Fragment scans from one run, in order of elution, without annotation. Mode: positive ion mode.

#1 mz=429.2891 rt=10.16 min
427.3024  100 | 90.9783  14 | 158.9696  14 | 226.9433  12 | 386.9875  10 | 148.0146  9 | 127.9834  8 | 293.1510  8
190.0169  7 | 80.9463  7 | 190.9799  7 | 315.9619  7 | 427.2298  6 | 415.2593  5 | 427.1145  5 | 215.1429  5
168.0393  5 | 312.2992  5 | 354.9810  5 | 427.1636  5 | 362.9252  5 | 297.1481  4

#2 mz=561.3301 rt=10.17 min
561.3245  100 | 559.3785  75 | 559.5226  56 | 559.4718  16 | 263.2052  12 | 559.8060  10 | 348.0215  10 | 558.6616  10
223.1643  10 | 469.3172  8 | 515.3126  8 | 356.9681  8 | 558.3881  8 | 220.0091  7 | 559.3195  7 | 158.9604  7
347.9468  7 | 213.0080  6 | 480.8059  6 | 426.9155  6 | 320.2147  6 | 350.0913  6 | 238.1496  6 | 298.9643  6
197.0521  5 | 253.1400  5 | 173.0945  5 | 286.0686  5 | 387.2484  5 | 434.0009  5 | 244.0922  5 | 413.0530  5
195.9671  5 | 436.9840  5 | 515.2731  5 | 419.0017  4

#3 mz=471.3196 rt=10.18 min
233.0229  100 | 468.5247  73 | 303.9563  68 | 403.0749  59 | 468.4184  57 | 307.1143  54 | 234.0182  50 | 336.2113  46
469.3692  46 | 405.0253  45 | 140.0591  43 | 156.9991  43 | 368.1428  39 | 411.9457  38 | 425.2770  38 | 451.3282  38
468.3785  38 | 239.1478  36 | 402.9217  36 | 304.9564  34 | 367.1400  34 | 426.3364  34 | 203.0576  32 | 216.9203  30
343.2237  30 | 401.8565  30 | 424.9068  30 | 469.1893  30 | 469.2385  29

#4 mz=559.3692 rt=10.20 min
515.3171  100 | 493.3175  49 | 163.0074  42 | 299.1444  42 | 389.1273  37 | 262.0225  36 | 390.9511  34 | 522.1810  34
413.0268  31 | 235.9982  28 | 557.3643  28 | 557.4222  27 | 495.2636  26 | 550.6464  25 | 469.3273  24 | 557.2804  24
158.9628  23 | 423.0742  23 | 125.0799  21 | 170.9651  20 | 295.1889  20 | 557.5256  20 | 216.9225  19 | 337.9013  19
373.0327  19 | 435.2902  19 | 495.3131  19 | 556.3475  19 | 490.9765  18 | 515.9901  17

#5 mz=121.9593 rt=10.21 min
90.9365  100 | 103.9540  79

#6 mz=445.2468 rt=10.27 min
445.2426  100 | 443.3324  29 | 443.3004  29 | 399.2231  13 | 82.0271  10 | 233.0378  10 | 268.1283  9 | 192.0710  9
306.0029  8 | 443.2430  8 | 218.9179  7 | 380.9814  7 | 372.2342  7 | 283.1525  7 | 249.1707  6 | 140.0406  6
137.0991  6 | 203.1270  6 | 375.2077  5 | 440.2687  5 | 251.0750  4 | 400.2431  4 | 216.9281  4

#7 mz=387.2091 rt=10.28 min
385.2923  100 | 385.2599  83 | 341.1904  79 | 89.0595  57 | 190.0300  49 | 385.1896  40 | 216.9282  39 | 321.1281  39
238.0966  33 | 283.1504  33 | 151.0036  31 | 324.0079  31 | 147.0129  29 | 339.9885  29 | 211.1204  28 | 220.9527  24
106.9521  22

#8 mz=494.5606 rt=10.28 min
494.5655  100 | 491.2406  7 | 424.8064  6 | 242.2444  6 | 211.0616  6 | 227.9044  5 | 474.9811  5 | 271.2821  5
492.5054  5 | 358.9722  4 | 455.2521  4 | 477.2804  4 | 209.1154  4 | 353.1536  4 | 87.9776  4 | 133.1049  4
283.1761  4 | 381.9783  4 | 468.3596  4 | 288.9340  3 | 158.9636  3 | 437.1701  3 | 492.4510  3 | 190.0202  3
424.1697  3 | 434.9863  3 | 337.7970  3 | 383.0126  3 | 242.2863  3 | 270.2784  3

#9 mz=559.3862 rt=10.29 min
559.3840  100 | 226.9467  9 | 216.0812  9 | 303.1183  8 | 165.9111  8 | 87.0421  7 | 495.2519  7 | 233.0461  6
288.0715  6 | 525.7060  6 | 557.3799  6 | 147.0120  5 | 556.3818  5 | 158.0635  5 | 333.0321  5 | 422.9561  5
428.3068  5 | 457.3130  5 | 80.9468  4 | 216.9219  4 | 230.9898  4 | 321.0070  4 | 457.2610  4 | 515.3146  4
425.0250  4 | 518.9778  4 | 286.9904  4

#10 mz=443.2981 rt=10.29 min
443.2990  100 | 441.3229  24 | 399.2261  21 | 82.0658  15 | 87.0433  14 | 401.2469  13 | 412.6909  11 | 306.8983  10
425.0056  10 | 240.9802  9 | 216.9273  8 | 329.1168  8 | 374.9912  8 | 241.1071  8 | 295.1819  8 | 400.2396  8
440.2372  8 | 191.0187  8 | 334.9688  7

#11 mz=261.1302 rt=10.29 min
261.1331  100 | 222.0894  9 | 149.0112  8 | 163.0897  5 | 259.1630  5 | 90.9754  4

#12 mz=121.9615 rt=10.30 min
98.9449  100

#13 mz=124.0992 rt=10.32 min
107.0630  100 | 83.0580  69 | 109.0163  40

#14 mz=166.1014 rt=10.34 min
166.0979  100 | 124.0868  83 | 125.0723  11 | 148.0852  8 | 149.0835  6 | 83.0612  6 | 84.0427  4 | 85.0419  4

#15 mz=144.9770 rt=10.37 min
121.9659  100 | 131.9620  12

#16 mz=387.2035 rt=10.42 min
387.1994  100 | 385.2534  42 | 385.2898  34 | 318.1695  11 | 341.2049  10 | 385.2162  10 | 339.0441  9 | 217.0863  8
304.9943  8 | 313.1640  8 | 147.0384  7 | 343.1886  7 | 321.1281  7 | 207.0213  6 | 327.3492  6 | 181.1952  6
218.9745  6 | 345.1555  5 | 215.0670  5 | 330.1686  5

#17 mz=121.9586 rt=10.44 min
105.0700  100

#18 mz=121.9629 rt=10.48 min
121.9657  100 | 80.9428  3 | 83.0585  2

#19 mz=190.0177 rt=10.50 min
104.0085  100 | 87.9760  42 | 150.0732  16 | 147.0512  12 | 115.0570  11 | 149.0897  9 | 165.9843  9 | 172.0836  8
124.9570  8 | 190.0192  8 | 105.0036  7 | 147.9256  7 | 149.0674  7 | 149.9163  7 | 149.9343  7 | 175.9837  6

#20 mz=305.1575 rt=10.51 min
305.1572  100 | 190.0178  13 | 91.0535  12 | 168.0399  11 | 87.9774  10 | 171.0217  9 | 249.1122  9 | 178.0624  7
102.0929  7 | 104.0045  7 | 284.0287  7 | 258.0060  7 | 155.9680  6 | 170.0302  5 | 212.2415  5 | 184.9808  5
115.0583  5

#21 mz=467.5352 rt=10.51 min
467.5309  100 | 329.0089  25 | 166.0442  23 | 312.1171  22 | 368.9990  20 | 464.5264  20 | 205.1816  19 | 465.0024  19
162.9970  18 | 203.1769  18 | 147.0123  16 | 181.0025  16 | 194.9808  16 | 426.3517  16 | 465.2568  16 | 168.0417  15
229.0118  15 | 242.2849  14 | 383.2729  14 | 177.1538  13 | 262.1095  13 | 105.9869  13 | 398.9757  13 | 407.2400  13

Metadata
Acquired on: maXis
Study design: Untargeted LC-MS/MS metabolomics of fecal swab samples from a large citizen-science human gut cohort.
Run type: blank
Study: AmericanGut3K dataset
Tags: Fecal
